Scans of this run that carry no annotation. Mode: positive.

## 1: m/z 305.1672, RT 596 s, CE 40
56.9777, 25; 215.9553, 22; 215.9917, 100; 216.0259, 34
300.9547, 45

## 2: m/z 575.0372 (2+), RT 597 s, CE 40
293.2640, 50; 293.7655, 26; 302.2692, 71; 302.7706, 36
322.2592, 28; 433.8998, 100; 434.4014, 67; 434.9016, 28
442.9052, 18; 575.0386, 41

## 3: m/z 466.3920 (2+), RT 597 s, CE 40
71.0862, 7; 131.0016, 18; 149.0122, 16; 155.0105, 6
313.2061, 11; 313.2730, 18; 325.7550, 100; 326.2569, 33
338.2365, 16; 466.3896, 7

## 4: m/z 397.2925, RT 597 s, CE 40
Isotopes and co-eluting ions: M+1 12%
84.9603, 3; 318.2097, 1; 320.2261, 3; 336.2216, 1
338.2366, 7; 366.2315, 10; 397.2923, 100

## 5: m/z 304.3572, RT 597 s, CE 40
215.9967, 100; 216.0320, 67

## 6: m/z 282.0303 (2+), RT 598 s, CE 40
55.0550, 54; 57.0706, 62; 69.0705, 100; 81.0704, 38
83.0860, 92; 95.0859, 45; 97.1016, 73; 135.1169, 36
247.2422, 67; 265.2526, 76

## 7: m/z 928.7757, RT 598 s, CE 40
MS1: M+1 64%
84.9598, 14; 300.9437, 19; 300.9875, 13; 318.2097, 6
320.2241, 23; 336.2207, 9; 338.2363, 74; 366.2312, 100
597.8853, 5; 709.7522, 12

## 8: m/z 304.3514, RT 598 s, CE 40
215.9812, 50; 216.0164, 100; 300.9576, 44

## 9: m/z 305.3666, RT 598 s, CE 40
215.9592, 46; 215.9955, 100; 216.1329, 27; 300.9650, 36

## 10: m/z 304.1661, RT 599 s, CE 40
216.0266, 54; 300.9606, 100

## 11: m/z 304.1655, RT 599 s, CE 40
304.1953, 1; 304.2600, 100; 304.3441, 1

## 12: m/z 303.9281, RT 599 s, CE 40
216.0068, 100; 300.9536, 51

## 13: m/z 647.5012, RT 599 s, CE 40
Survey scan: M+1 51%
84.9603, 19; 215.2309, 4; 215.2576, 2; 318.2107, 9
320.2260, 25; 336.2209, 10; 338.2367, 73; 339.2406, 5
366.2317, 100; 367.2351, 7

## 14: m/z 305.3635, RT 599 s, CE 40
67.0395, 18; 215.9494, 24; 215.9870, 100; 216.0231, 32
239.8298, 20; 300.9591, 45

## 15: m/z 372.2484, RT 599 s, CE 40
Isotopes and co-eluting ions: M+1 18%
73.0475, 2; 90.9771, 100; 214.9671, 6; 304.2610, 46
305.2652, 5

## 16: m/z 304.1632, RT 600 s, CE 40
213.5853, 100; 300.9528, 24

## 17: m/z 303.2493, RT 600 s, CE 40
76.0616, 32; 76.0674, 29; 300.9675, 44; 303.2511, 100

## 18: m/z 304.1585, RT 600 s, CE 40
216.7234, 100; 300.9481, 24

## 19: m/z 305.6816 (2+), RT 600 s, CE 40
62.4137, 10; 62.4168, 8; 63.9407, 6; 95.3491, 6
106.9468, 7; 183.7781, 6; 214.2475, 100; 230.4765, 7
300.9661, 25; 488.2841, 7

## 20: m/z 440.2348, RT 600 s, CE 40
90.9771, 100; 158.9640, 37; 214.2098, 8; 214.2483, 13
300.2444, 6; 300.9572, 6; 304.2609, 28; 325.2118, 5
326.2140, 4; 440.2294, 40

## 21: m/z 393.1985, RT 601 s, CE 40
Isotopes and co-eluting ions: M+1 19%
90.9771, 5; 325.2111, 100; 326.2147, 9

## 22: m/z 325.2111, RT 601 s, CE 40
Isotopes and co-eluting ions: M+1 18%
300.9416, 1; 300.9827, 1; 325.2111, 100

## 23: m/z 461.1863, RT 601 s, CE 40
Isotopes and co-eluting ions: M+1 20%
90.9771, 14; 216.0676, 2; 325.2112, 100; 326.2150, 8
393.1986, 6

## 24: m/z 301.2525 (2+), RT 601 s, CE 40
56.9656, 4; 160.6168, 22; 161.1185, 3; 169.6220, 68
170.1238, 9; 176.6300, 9; 178.6274, 23; 179.1288, 3
213.5794, 5; 301.2524, 100

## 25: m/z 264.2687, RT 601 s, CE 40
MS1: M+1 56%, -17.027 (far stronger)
55.0549, 73; 67.0548, 47; 69.0704, 100; 81.0703, 74
83.0859, 85; 95.0858, 78; 97.1014, 70; 135.1167, 43
247.2419, 66; 264.2683, 62

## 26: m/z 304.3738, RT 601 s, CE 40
216.0105, 100; 300.9612, 47

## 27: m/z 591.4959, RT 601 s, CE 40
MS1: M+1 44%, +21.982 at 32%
90.9771, 1; 309.2391, 1; 309.7423, 1; 325.2109, 1
455.1705, 1; 523.1589, 2; 591.4960, 100

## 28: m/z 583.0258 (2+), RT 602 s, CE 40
160.6167, 23; 169.6219, 52; 170.1237, 11; 178.6273, 17
301.2524, 100; 301.7541, 41; 302.2549, 6; 321.2274, 7
441.8885, 44; 442.3899, 26

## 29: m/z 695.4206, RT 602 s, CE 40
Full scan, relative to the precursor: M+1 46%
90.9772, 3; 300.9488, 2; 325.2112, 100; 326.2146, 4
393.1982, 4; 627.4339, 14

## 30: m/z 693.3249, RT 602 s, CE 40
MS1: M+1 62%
77.0326, 3; 77.0382, 2; 86.0969, 2; 184.0740, 3
300.9467, 3; 300.9877, 2; 319.1941, 1; 533.2354, 1
573.2679, 2; 693.3260, 100

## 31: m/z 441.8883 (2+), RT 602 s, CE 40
160.6167, 16; 169.6220, 49; 170.1237, 10; 176.6300, 7
178.6273, 17; 301.2525, 100; 301.7543, 33; 321.7657, 3
339.2202, 4; 441.8884, 11

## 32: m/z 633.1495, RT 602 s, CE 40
249.7835, 3; 300.9448, 9; 300.9867, 5; 303.2176, 4
321.2282, 12; 341.2761, 3; 351.2527, 4; 352.2542, 5
369.2654, 4; 633.1489, 100

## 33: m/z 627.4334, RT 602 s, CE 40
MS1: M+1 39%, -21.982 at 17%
325.2110, 100; 326.2155, 5; 627.4388, 8

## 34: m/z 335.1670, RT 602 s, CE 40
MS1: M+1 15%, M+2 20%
72.9360, 3; 131.0167, 4; 283.1148, 3; 303.2167, 38
304.2194, 3; 321.2271, 100; 322.2293, 8; 331.1355, 5
333.1508, 11; 335.1666, 74

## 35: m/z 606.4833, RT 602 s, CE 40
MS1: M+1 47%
104.1071, 3; 208.0126, 3; 216.0260, 20; 216.0520, 11
300.9656, 8; 325.2112, 100; 325.7556, 3; 326.2149, 10
489.1181, 3; 606.4774, 30

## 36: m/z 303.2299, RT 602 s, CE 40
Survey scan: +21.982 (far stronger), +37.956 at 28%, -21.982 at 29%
58.9984, 22; 76.0616, 94; 76.0674, 100; 77.0086, 31
81.0696, 26; 125.0754, 21; 131.0190, 73; 300.9476, 34

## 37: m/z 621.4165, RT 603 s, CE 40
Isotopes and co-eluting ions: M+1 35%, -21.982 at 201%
69.0432, 3; 69.0479, 2; 300.9720, 2; 621.4127, 100

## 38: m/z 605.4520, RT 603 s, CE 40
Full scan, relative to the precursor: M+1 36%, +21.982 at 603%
60.9582, 5; 293.2100, 6; 300.9771, 8; 323.1876, 21
324.1898, 22; 325.2118, 100; 341.1967, 15; 342.2010, 12
505.2099, 4; 574.6768, 5

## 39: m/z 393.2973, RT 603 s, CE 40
90.9771, 5; 325.2111, 100; 326.2145, 11; 393.2971, 20

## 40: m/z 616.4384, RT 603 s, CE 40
55.9350, 3; 72.9376, 3; 237.0577, 3; 255.0675, 3
300.9500, 8; 321.2268, 5; 331.1367, 6; 333.1511, 17
335.1668, 100; 336.1700, 5

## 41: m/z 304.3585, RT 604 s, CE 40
304.1779, 1; 304.1952, 1; 304.2605, 100; 304.3422, 1

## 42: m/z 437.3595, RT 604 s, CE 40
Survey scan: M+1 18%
80.9482, 1; 124.9371, 1; 135.0028, 6; 300.9769, 1
319.1909, 1; 325.2092, 1; 337.2041, 1; 437.3607, 100

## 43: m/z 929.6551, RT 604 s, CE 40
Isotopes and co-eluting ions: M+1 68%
300.9764, 2; 325.2110, 100; 326.2156, 2; 627.4334, 37
628.4372, 3; 929.6570, 19

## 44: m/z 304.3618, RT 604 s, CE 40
62.4101, 16; 183.9019, 7; 214.4867, 21; 214.5118, 100
300.9468, 19

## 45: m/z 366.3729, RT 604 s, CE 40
56.9655, 9; 84.9602, 55; 318.2105, 8; 320.2266, 26
321.2286, 8; 335.1670, 6; 336.2209, 14; 338.2366, 100
339.2402, 14; 366.3724, 11

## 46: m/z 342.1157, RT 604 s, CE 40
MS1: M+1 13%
178.0640, 1; 181.0496, 1; 214.1223, 7; 300.9637, 2
342.1161, 100

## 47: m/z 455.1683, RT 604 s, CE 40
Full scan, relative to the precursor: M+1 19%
81.0705, 2; 90.9771, 100; 124.9376, 8; 300.9659, 10
325.2112, 65; 326.2155, 5; 387.1814, 66; 388.1851, 5
437.2054, 14; 455.1623, 47

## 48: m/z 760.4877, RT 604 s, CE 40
60.0815, 4; 71.0736, 2; 86.0969, 20; 124.9376, 9
125.0000, 16; 142.9482, 3; 184.0733, 100; 185.0767, 2

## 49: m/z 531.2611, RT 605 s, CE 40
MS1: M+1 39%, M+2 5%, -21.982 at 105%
59.0266, 3; 59.0303, 2; 104.1070, 1; 214.7740, 2
214.7997, 1; 300.9697, 1; 515.2285, 2; 516.2347, 1
531.2603, 100

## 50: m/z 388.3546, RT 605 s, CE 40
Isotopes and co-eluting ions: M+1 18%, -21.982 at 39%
73.0474, 1; 105.0701, 1; 300.9555, 2; 300.9925, 1
356.0682, 1; 388.3548, 100

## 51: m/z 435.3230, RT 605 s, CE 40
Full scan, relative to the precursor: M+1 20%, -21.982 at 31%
64.9781, 8; 86.0970, 1; 90.9776, 1; 132.9862, 1
299.1962, 2; 300.9398, 1; 300.9810, 3; 305.2655, 3
421.2991, 1; 435.3238, 100

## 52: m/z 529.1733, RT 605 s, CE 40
90.9772, 22; 124.9377, 10; 158.9642, 4; 198.9745, 88
215.9489, 12; 226.9519, 5; 325.2116, 100; 393.1993, 24
437.2042, 96; 461.1868, 26

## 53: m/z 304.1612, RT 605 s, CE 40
84.1196, 26; 196.8707, 24; 300.9551, 100

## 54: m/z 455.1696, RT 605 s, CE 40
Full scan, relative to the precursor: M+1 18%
90.9771, 100; 124.9366, 4; 300.9468, 3; 300.9889, 2
325.2113, 65; 326.2113, 4; 387.1816, 67; 388.1851, 6
437.2037, 11; 455.1641, 57

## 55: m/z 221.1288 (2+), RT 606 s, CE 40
58.0659, 21; 90.9771, 32; 95.0858, 2; 96.0812, 3
138.0912, 4; 148.0755, 1; 160.0760, 1; 162.1281, 1
213.6189, 4; 221.1286, 100

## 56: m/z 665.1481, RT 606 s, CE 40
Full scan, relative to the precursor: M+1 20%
90.9771, 45; 158.9643, 15; 184.0738, 15; 226.9510, 25
300.9386, 7; 300.9809, 17; 325.2115, 100; 393.1982, 22
437.2046, 8; 461.1866, 96

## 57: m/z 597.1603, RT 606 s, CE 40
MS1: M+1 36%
90.9771, 31; 158.9645, 9; 198.9744, 5; 217.9006, 6
226.9512, 11; 325.2115, 100; 326.2135, 6; 393.1986, 24
461.1862, 32; 529.2491, 5

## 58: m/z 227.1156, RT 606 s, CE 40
90.9770, 100; 158.9641, 19

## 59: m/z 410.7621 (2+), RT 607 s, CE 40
86.0969, 49; 125.0000, 17; 163.0155, 19; 319.1942, 100
320.1976, 16; 337.2055, 71; 339.2202, 13; 502.3286, 77
503.3322, 17; 504.3435, 14

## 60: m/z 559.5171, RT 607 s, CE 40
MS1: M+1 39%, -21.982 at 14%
300.9557, 1; 559.5171, 100

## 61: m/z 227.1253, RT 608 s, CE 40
90.9770, 100; 158.9642, 19

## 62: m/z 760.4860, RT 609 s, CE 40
60.0815, 4; 86.0969, 21; 124.9375, 13; 124.9999, 17
142.9479, 5; 184.0731, 100; 185.0768, 2; 437.2040, 2

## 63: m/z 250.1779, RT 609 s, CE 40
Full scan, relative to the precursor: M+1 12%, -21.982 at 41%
81.0702, 1; 90.9770, 1; 167.0856, 1; 201.1386, 1
250.1774, 100

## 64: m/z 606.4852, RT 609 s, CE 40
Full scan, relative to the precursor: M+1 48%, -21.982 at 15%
104.1071, 2; 211.0949, 2; 256.7143, 1; 300.9390, 2
300.9807, 6; 306.2806, 2; 606.4900, 100

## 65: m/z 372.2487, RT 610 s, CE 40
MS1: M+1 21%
73.0475, 15; 90.9771, 100; 91.0579, 17; 269.9783, 4
285.0107, 4; 286.0098, 6; 300.9483, 4; 304.2609, 34
356.0702, 8; 359.0287, 10

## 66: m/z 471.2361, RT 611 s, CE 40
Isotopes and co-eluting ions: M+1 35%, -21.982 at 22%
55.0548, 1; 62.9824, 1; 90.9771, 4; 142.9385, 20
220.9358, 1; 288.9220, 1; 300.9735, 2; 325.2113, 1
391.2787, 2; 471.2362, 100

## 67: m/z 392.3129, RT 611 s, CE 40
84.9602, 23; 96.9837, 5; 325.2113, 66; 344.2253, 8
346.2415, 47; 347.2440, 6; 362.2360, 7; 364.2520, 73
365.2565, 10; 392.3130, 100

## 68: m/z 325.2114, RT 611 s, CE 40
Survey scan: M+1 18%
216.8458, 2; 300.9728, 1; 311.1881, 1; 325.2111, 100

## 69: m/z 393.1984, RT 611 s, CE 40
84.9602, 6; 90.9774, 5; 133.1010, 2; 159.1171, 2
281.1702, 4; 300.9595, 4; 325.2115, 100; 326.2140, 11
347.2448, 12; 365.2556, 19

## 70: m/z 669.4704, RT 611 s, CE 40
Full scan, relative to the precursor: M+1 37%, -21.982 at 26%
93.0704, 2; 95.0856, 2; 180.9958, 2; 183.9097, 2
300.9824, 4; 317.2077, 6; 319.9638, 2; 373.2390, 2
374.6713, 2; 669.4684, 100

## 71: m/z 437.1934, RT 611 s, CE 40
64.9782, 1; 90.9768, 1; 124.9374, 1; 135.0027, 1
301.2104, 3; 437.1916, 100

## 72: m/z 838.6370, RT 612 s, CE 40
86.0970, 7; 146.9816, 6; 184.0737, 4; 214.9849, 21
215.0098, 5; 300.9755, 6; 500.3195, 5; 655.4905, 6
750.4636, 2; 838.6387, 100

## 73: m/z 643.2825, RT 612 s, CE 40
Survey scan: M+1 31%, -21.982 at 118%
124.9375, 9; 268.9795, 2; 286.9901, 60; 287.9938, 3
300.9692, 6; 463.2192, 100; 464.2237, 9; 643.2841, 32

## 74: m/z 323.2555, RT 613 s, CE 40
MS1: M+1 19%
92.0030, 1; 114.0079, 1; 158.0768, 1; 214.2082, 21
300.9707, 5; 323.2556, 100

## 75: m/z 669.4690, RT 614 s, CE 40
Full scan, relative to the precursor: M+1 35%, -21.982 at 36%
67.0548, 2; 79.0548, 2; 81.0702, 2; 155.0844, 2
300.9596, 7; 317.2091, 5; 511.0721, 2; 554.7391, 2
601.4406, 2; 669.4671, 100

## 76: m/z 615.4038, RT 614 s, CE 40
68.3854, 100; 68.3901, 85; 300.9569, 68

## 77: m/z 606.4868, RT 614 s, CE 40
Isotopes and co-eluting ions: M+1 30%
104.1071, 4; 107.1192, 1; 138.9164, 1; 184.0739, 3
211.0947, 1; 300.9383, 2; 300.9802, 5; 326.2444, 1
403.3247, 1; 606.4908, 100

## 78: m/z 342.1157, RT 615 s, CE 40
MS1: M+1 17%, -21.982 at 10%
57.0708, 1; 90.9772, 2; 178.0626, 1; 300.9501, 1
342.1160, 100

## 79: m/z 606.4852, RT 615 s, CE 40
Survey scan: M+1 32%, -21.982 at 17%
104.1077, 5; 129.1157, 2; 184.0750, 4; 215.2419, 4
215.2678, 15; 300.9792, 3; 327.0788, 2; 345.9230, 2
504.0313, 2; 606.4907, 100

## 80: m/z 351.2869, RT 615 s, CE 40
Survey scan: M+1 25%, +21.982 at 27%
56.9655, 18; 90.9771, 27; 110.9754, 7; 215.2356, 10
282.9054, 13; 319.1943, 100; 320.1956, 11; 337.2047, 72
338.2459, 11; 351.2902, 31

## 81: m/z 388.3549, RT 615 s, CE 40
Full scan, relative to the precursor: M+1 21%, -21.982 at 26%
62.9824, 3; 73.0473, 3; 80.9481, 3; 91.0576, 4
105.0700, 5; 213.7811, 25; 300.9618, 7; 356.0710, 6
357.0667, 4; 388.3544, 100

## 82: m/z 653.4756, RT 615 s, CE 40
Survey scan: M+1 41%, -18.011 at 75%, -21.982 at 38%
69.0703, 1; 81.8749, 1; 99.9009, 1; 103.9666, 1
258.1795, 1; 300.9422, 4; 300.9871, 4; 303.3325, 1
313.2089, 2; 653.4744, 100

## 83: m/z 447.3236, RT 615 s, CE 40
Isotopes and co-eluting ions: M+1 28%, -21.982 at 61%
73.0474, 6; 90.9770, 6; 91.0577, 6; 106.9510, 6
188.0441, 10; 226.9520, 3; 242.9256, 11; 300.9572, 12
361.0270, 6; 447.3283, 100

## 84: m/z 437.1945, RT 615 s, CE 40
90.9769, 5; 93.0698, 1; 300.9414, 2; 300.9852, 3
301.2113, 10; 303.1195, 1; 369.1964, 2; 425.1086, 1
437.1916, 100

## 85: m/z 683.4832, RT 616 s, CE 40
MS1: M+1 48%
73.0474, 15; 90.9767, 10; 91.0575, 10; 166.9635, 40
300.9724, 23; 325.2798, 8; 355.0716, 9; 359.0274, 13
429.0892, 17; 615.4965, 100

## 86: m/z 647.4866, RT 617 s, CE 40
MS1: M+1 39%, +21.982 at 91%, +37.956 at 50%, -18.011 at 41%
71.9401, 3; 71.9442, 2; 300.9668, 13; 335.1738, 5
335.2204, 6; 394.2700, 2; 507.3678, 4; 559.3995, 20
629.4820, 7; 647.4852, 100

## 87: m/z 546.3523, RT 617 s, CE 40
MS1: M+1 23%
57.0706, 32; 71.0861, 24; 85.1017, 12; 86.0969, 55
95.0860, 13; 146.9818, 89; 217.9111, 11; 233.0761, 11
341.3051, 28; 487.2795, 100

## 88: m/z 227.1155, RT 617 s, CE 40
90.9770, 100; 158.9641, 19

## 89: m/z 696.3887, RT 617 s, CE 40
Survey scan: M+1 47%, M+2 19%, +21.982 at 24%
90.9768, 8; 166.0325, 7; 168.0121, 7; 194.0272, 40
288.9225, 9; 297.0544, 8; 446.3087, 13; 464.3191, 21
549.3354, 100; 550.3323, 10

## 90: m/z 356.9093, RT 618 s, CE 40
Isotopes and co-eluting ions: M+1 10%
73.0474, 12; 90.9771, 100; 91.0579, 11; 107.0523, 5
220.9346, 61; 287.0081, 5; 288.9219, 72; 300.9796, 6
324.9870, 3; 342.9966, 3

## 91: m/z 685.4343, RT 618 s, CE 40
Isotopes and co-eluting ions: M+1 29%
73.0471, 99; 91.0577, 88; 167.0554, 70; 300.9481, 100
300.9814, 65; 359.0282, 65; 626.3432, 67

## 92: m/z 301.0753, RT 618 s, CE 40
214.0644, 3; 214.0892, 21; 245.0788, 7; 283.2825, 6
301.0780, 100

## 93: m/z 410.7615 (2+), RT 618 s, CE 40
81.0705, 17; 86.0969, 50; 124.9998, 16; 213.8595, 20
319.1944, 100; 337.2052, 71; 339.2207, 15; 502.3289, 81
503.3323, 16; 504.3445, 17

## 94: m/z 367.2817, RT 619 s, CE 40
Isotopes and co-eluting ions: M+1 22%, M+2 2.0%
300.9352, 1; 300.9774, 4; 367.2817, 100

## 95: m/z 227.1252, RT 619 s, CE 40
90.9770, 100; 158.9641, 19; 227.1247, 4

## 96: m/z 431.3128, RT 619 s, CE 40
90.9770, 100; 158.9641, 42; 216.8081, 2; 226.9514, 99
227.9551, 3; 431.3125, 21

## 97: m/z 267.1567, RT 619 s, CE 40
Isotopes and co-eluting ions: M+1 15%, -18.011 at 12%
67.0543, 2; 69.0703, 3; 81.0338, 2; 83.0864, 2
121.1005, 2; 136.0611, 2; 216.7753, 5; 216.8106, 3
235.0957, 2; 267.1545, 100

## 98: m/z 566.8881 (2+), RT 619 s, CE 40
90.9771, 84; 158.9642, 65; 213.4738, 11; 226.9515, 100
283.2812, 3; 294.9388, 12; 300.9622, 3; 311.3133, 4
362.9262, 44; 430.9142, 9

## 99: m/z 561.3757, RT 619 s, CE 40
90.9771, 17; 220.9346, 11; 249.1101, 7; 288.9220, 22
300.9687, 3; 305.1350, 2; 356.9097, 1; 561.3785, 100

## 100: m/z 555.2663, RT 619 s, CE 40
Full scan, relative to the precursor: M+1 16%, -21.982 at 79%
90.9772, 5; 124.9377, 15; 198.9744, 100; 288.9207, 3
300.9482, 3; 350.8932, 2; 418.8797, 3; 463.2195, 96
464.2209, 3; 555.2660, 96

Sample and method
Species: Triticum aestivum
MS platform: Thermo Q Exactive HF-X Orbitrap
Method: positive polarity, C18
Strain: Zhengmai 7698
Extract: 80% methanol
Material: grain
Sample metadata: sample source: wheat grains; chromatography: Reversed phase; Thermo Hypersil GOLD C18 (100 x 2.1mm, 1.9um)
Study: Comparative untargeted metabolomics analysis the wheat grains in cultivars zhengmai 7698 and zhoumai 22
